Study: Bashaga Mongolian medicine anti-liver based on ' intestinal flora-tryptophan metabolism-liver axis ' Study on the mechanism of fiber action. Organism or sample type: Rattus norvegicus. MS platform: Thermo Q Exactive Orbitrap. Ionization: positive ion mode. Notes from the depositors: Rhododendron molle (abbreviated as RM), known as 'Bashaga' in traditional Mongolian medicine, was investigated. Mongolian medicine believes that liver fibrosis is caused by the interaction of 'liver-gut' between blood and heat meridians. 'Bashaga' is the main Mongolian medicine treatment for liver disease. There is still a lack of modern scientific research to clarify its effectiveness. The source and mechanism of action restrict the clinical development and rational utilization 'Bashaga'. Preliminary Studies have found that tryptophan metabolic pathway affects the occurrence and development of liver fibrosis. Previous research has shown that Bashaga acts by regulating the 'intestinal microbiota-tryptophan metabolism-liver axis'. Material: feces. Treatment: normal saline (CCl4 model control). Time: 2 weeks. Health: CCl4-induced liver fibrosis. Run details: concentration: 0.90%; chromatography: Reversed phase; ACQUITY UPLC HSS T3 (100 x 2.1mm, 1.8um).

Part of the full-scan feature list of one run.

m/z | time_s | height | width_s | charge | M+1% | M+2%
167.9989 | 173 | 3.9e5 | 58 | - | - | -
285.1813 | 173 | 3.5e5 | 15 | - | - | -
328.1871 | 173 | 3.0e5 | 30 | - | - | -
357.2137 | 173 | 3.0e5 | 9 | - | - | -
344.1820 | 173 | 2.8e5 | 32 | - | - | -
338.2077 | 173 | 2.7e5 | 28 | - | - | -
367.1510 | 173 | 2.2e5 | 9 | - | - | -
368.2185 | 173 | 1.8e5 | 9 | - | - | -
246.1242 | 173 | 1.7e5 | 15 | - | - | -
248.1502 | 175 | 1.6e6 | 11 | - | - | -
385.1763 | 175 | 1.5e6 | 9 | - | - | -
146.0604 | 175 | 1.2e6 | 11 | - | - | -
319.1657 | 175 | 1.0e6 | 13 | - | - | -
297.1814 | 175 | 8.0e5 | 13 | - | - | -
383.1821 | 175 | 5.6e5 | 19 | - | - | -
328.2236 | 175 | 5.3e5 | 11 | - | - | -
311.1966 | 175 | 4.0e5 | 13 | - | - | -
337.1399 | 175 | 3.1e5 | 36 | - | - | -
316.1871 | 175 | 2.4e5 | 24 | - | - | -
220.1548 | 177 | 2.3e6 | 9 | - | - | -
234.1242 | 177 | 1.9e6 | 9 | - | - | -
165.9833 | 177 | 1.7e6 | 62 | - | - | -
309.1814 | 177 | 1.2e6 | 13 | - | - | -
134.0969 | 177 | 7.8e5 | 9 | - | - | -
199.9757 | 177 | 7.3e5 | 39 | - | - | -
172.9567 | 177 | 7.2e5 | 55 | - | - | -
307.1768 | 177 | 7.1e5 | 9 | - | - | -
249.1602 | 177 | 6.9e5 | 13 | - | - | -
335.1608 | 177 | 6.9e5 | 11 | - | - | -
155.9909 | 177 | 5.5e5 | 56 | - | - | -
178.9910 | 177 | 5.4e5 | 126 | - | - | -
457.1977 | 177 | 5.0e5 | 9 | - | - | -
285.0987 | 177 | 4.9e5 | 17 | - | - | -
166.9911 | 177 | 4.8e5 | 58 | - | - | -
278.1141 | 177 | 4.4e5 | 9 | - | - | -
277.1188 | 177 | 4.2e5 | 19 | - | - | -
321.1814 | 177 | 3.8e5 | 11 | - | - | -
181.9780 | 177 | 2.3e5 | 28 | - | - | -
174.9538 | 177 | 2.2e5 | 49 | - | - | -
287.1394 | 177 | 2.0e5 | 19 | - | - | -
